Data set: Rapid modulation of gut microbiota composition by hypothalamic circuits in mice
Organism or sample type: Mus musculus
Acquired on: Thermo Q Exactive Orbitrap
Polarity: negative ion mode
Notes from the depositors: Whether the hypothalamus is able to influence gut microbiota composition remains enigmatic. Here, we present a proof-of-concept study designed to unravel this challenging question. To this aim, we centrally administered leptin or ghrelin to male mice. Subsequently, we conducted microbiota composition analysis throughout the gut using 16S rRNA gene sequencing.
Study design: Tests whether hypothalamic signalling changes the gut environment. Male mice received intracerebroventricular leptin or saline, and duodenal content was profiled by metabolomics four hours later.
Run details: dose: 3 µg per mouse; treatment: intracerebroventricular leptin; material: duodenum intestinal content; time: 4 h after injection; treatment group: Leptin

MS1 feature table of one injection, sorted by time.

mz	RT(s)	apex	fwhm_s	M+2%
473.1453	348	5.8e5	13	-
408.0905	348	4.6e5	16	-
229.0039	348	4.2e5	26	-
80.9654	348	8.6e4	23	-
152.9874	348	6.9e4	33	-
704.2980	348	5.5e4	16	-
137.0256	348	4.9e4	65	-
182.9820	351	3.1e5	36	-
189.0048	351	2.5e5	13	-
183.0550	351	5.8e4	59	-
229.0873	351	3.8e4	29	-
141.0318	351	2.3e4	23	-
515.2685	355	3.8e5	13	-
286.0026	355	3.7e5	13	-
336.1122	355	9.3e4	10	-
223.0465	355	4.2e4	20	-
115.0049	358	6.6e5	16	-
71.0139	358	2.6e5	16	-
312.9992	358	1.2e5	16	-
122.0260	358	3.7e4	26	-
90.9895	358	3.6e4	76	-
695.4687	358	3.2e4	23	-
666.1626	358	2.8e4	23	-
508.2216	361	2.5e5	10	-
160.8430	361	1.8e5	23	-
162.8403	361	1.4e5	23	-
204.0340	361	1.0e5	29	-
140.0365	361	6.7e4	33	-
137.0005	361	5.7e4	78	-
164.0477	361	5.7e4	20	-
121.0308	361	4.9e4	29	-
109.0419	361	4.7e4	33	-
69.0094	361	4.7e4	26	-
117.0571	361	4.4e4	26	-
88.0045	361	4.0e4	29	-
91.0224	361	3.6e4	23	-
178.0270	361	3.5e4	20	-
188.0108	361	3.2e4	23	-
545.2780	361	2.4e4	13	-
177.0417	361	2.2e4	20	-
